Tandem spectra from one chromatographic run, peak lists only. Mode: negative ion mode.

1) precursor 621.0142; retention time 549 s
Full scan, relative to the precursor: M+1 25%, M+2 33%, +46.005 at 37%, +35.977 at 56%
  pk 126.9051 100
  pk 255.2314 3
  pk 365.1869 3

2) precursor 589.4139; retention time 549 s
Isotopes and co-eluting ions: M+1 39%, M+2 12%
  pk 126.9051 62
  pk 239.2025 25
  pk 240.2070 9
  pk 255.1927 7
  pk 255.2321 49
  pk 256.2354 19
  pk 281.2490 100
  pk 282.2516 36
  pk 319.1574 7
  pk 319.1625 7
  pk 349.2065 28
  pk 351.2059 8
  pk 589.4138 25

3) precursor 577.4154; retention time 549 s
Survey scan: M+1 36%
  pk 126.9046 21
  pk 227.2028 36
  pk 243.1956 68
  pk 257.2127 31
  pk 272.0962 21
  pk 333.2115 100
  pk 349.2091 41
  pk 553.7805 20
  pk 577.4160 43

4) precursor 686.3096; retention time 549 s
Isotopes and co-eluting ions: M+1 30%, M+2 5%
  pk 126.9044 100
  pk 281.2498 23
  pk 312.2906 11
  pk 641.5737 20

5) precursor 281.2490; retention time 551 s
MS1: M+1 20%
  pk 281.2216 1
  pk 281.2492 100

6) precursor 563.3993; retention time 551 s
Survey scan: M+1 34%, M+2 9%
  pk 126.9064 4
  pk 184.7754 1
  pk 201.1874 2
  pk 213.1866 16
  pk 229.1809 28
  pk 230.1850 7
  pk 243.1969 23
  pk 244.1984 5
  pk 255.2345 3
  pk 257.2054 1
  pk 281.2485 100
  pk 282.2519 15
  pk 283.2541 2
  pk 319.1869 3
  pk 319.1957 4
  pk 331.1934 2
  pk 333.2065 2
  pk 349.2055 20
  pk 350.2126 3
  pk 439.5252 2
  pk 563.3987 50

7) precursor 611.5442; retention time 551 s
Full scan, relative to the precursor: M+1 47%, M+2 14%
  pk 281.2488 100
  pk 282.2522 20
  pk 283.2556 1

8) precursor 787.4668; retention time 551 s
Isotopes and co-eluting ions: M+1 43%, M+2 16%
  pk 123.0420 10
  pk 126.9044 41
  pk 495.0331 8
  pk 785.4479 10
  pk 785.6744 8
  pk 787.4660 100

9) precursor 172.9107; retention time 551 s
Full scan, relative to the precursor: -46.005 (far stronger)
  pk 154.9485 100

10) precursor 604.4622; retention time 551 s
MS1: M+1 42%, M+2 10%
  pk 126.9053 62
  pk 475.2801 12
  pk 604.4619 100

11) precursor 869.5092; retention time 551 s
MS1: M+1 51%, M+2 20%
  pk 126.9046 14
  pk 255.2338 8
  pk 869.5053 100

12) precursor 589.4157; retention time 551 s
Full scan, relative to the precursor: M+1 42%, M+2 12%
  pk 112.9850 12
  pk 126.9053 70
  pk 239.2033 24
  pk 255.1972 16
  pk 255.2334 35
  pk 256.2385 25
  pk 281.2480 100
  pk 282.2546 23
  pk 319.1559 7
  pk 349.2065 20
  pk 589.4185 31

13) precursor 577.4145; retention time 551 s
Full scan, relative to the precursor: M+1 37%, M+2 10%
  pk 112.8565 26
  pk 126.9049 25
  pk 225.1849 100
  pk 226.1918 35
  pk 227.2046 25
  pk 243.1961 57
  pk 257.2122 43
  pk 307.1616 20
  pk 320.1934 18
  pk 333.2130 17
  pk 349.2030 83
  pk 350.2023 20
  pk 350.2140 22
  pk 533.3508 17
  pk 548.7811 18
  pk 575.3916 48
  pk 577.4079 73

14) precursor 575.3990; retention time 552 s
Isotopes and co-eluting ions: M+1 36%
  pk 126.9045 6
  pk 225.1861 69
  pk 226.1896 14
  pk 227.2036 4
  pk 239.2023 9
  pk 241.1803 8
  pk 255.1958 8
  pk 257.2123 8
  pk 331.1951 4
  pk 349.2052 52
  pk 349.3139 6
  pk 350.2082 8
  pk 573.4393 5
  pk 575.3994 100

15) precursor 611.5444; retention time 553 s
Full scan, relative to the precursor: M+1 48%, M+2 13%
  pk 281.2493 100
  pk 282.2523 17
  pk 283.2538 2

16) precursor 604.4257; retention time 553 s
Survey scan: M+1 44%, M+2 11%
  pk 126.9052 31
  pk 604.4271 100

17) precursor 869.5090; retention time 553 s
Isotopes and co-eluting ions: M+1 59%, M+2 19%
  pk 126.9045 25
  pk 225.0030 17
  pk 869.5117 100

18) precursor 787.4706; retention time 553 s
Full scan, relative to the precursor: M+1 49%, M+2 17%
  pk 126.9054 30
  pk 785.4505 7
  pk 787.4673 100

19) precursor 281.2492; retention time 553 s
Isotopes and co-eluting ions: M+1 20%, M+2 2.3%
  pk 265.8345 1
  pk 281.2488 100

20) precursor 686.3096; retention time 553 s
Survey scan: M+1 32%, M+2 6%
  pk 126.9061 100
  pk 281.2488 28
  pk 305.0079 26
  pk 312.2762 29
  pk 312.2911 72
  pk 641.5688 98
  pk 642.5724 33

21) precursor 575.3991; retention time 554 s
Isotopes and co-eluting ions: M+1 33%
  pk 126.9043 15
  pk 225.1857 76
  pk 239.2029 12
  pk 335.1860 6
  pk 349.2050 74
  pk 350.2078 14
  pk 351.1921 6
  pk 575.3995 100

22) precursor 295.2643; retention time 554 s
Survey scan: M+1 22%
  pk 295.2634 100

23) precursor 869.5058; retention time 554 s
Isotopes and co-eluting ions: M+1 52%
  pk 126.9054 28
  pk 869.5117 100

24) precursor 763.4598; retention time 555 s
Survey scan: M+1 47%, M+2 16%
  pk 126.9046 32
  pk 251.2029 5
  pk 329.2926 4
  pk 529.2575 10
  pk 761.4497 4
  pk 763.4627 100

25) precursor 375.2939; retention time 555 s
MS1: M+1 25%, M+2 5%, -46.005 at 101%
  pk 281.2527 100

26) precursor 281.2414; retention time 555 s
  pk 279.2333 100

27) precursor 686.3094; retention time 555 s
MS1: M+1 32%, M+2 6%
  pk 126.9051 100
  pk 281.2473 50
  pk 312.2929 75
  pk 476.2774 43
  pk 641.5713 54

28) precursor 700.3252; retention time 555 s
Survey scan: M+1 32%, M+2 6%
  pk 126.9055 82
  pk 181.0854 10
  pk 305.0015 17
  pk 312.2924 100
  pk 313.2891 15
  pk 314.2946 11
  pk 456.2708 20
  pk 476.2764 18
  pk 496.2841 33
  pk 641.5734 69
  pk 642.5717 14
  pk 698.3243 11

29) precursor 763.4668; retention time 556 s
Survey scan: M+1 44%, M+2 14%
  pk 126.9054 7
  pk 161.1024 2
  pk 251.2047 1
  pk 255.2368 2
  pk 529.2543 2
  pk 763.4669 100

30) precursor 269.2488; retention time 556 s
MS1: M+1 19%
  pk 269.2484 100

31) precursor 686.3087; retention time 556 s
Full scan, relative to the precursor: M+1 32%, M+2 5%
  pk 126.9036 84
  pk 281.2469 41
  pk 312.2931 97
  pk 381.3700 33
  pk 407.2650 40
  pk 436.2631 32
  pk 641.5806 100
  pk 642.5679 31

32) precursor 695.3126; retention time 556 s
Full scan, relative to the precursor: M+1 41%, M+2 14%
  pk 126.9051 96
  pk 648.6019 30
  pk 695.3123 100

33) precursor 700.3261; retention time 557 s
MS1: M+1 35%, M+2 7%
  pk 126.9063 21
  pk 134.9858 9
  pk 264.9904 15
  pk 305.0049 15
  pk 312.2912 100
  pk 426.2724 8
  pk 456.2679 13
  pk 476.2785 12
  pk 496.2797 9
  pk 516.2896 9
  pk 517.2890 9
  pk 641.5744 39
  pk 642.5731 13

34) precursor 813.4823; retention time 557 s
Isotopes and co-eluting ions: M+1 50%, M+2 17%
  pk 126.9044 31
  pk 255.2342 7
  pk 279.2350 16
  pk 281.2475 9
  pk 684.4485 6
  pk 813.4835 100

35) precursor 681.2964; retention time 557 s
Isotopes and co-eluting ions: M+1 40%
  pk 126.9047 100
  pk 681.3029 7

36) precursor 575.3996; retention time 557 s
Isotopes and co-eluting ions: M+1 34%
  pk 126.9052 20
  pk 225.1864 22
  pk 226.1871 8
  pk 229.1827 8
  pk 239.2004 10
  pk 243.1977 100
  pk 244.1992 9
  pk 257.2115 16
  pk 281.2428 8
  pk 333.2092 13
  pk 335.1902 7
  pk 349.2048 26
  pk 350.2080 11
  pk 575.4000 53

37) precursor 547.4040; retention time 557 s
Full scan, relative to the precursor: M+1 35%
  pk 172.8439 67
  pk 216.8317 63
  pk 227.2046 28
  pk 319.1890 29
  pk 333.2098 62
  pk 334.2154 38
  pk 547.4071 100

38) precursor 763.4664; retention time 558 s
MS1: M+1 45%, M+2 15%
  pk 126.9056 7
  pk 161.0990 2
  pk 763.4679 100

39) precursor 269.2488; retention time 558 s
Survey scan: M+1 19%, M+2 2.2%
  pk 269.2486 100

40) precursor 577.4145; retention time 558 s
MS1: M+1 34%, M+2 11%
  pk 126.9058 5
  pk 170.0448 2
  pk 229.1828 2
  pk 243.1968 100
  pk 244.2005 17
  pk 257.2133 9
  pk 333.2093 16
  pk 334.2139 2
  pk 349.2101 2
  pk 367.1566 2
  pk 448.4066 3
  pk 575.3981 3
  pk 577.4141 24

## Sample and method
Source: Asparagopsis taxiformis
Instrument: Bruker timsTOF
Material: gametophyte thalli
Extract: crude extract
Time: Winter
Sampling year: 2021
Run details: sample source: sample; site: Bat galim
Dataset: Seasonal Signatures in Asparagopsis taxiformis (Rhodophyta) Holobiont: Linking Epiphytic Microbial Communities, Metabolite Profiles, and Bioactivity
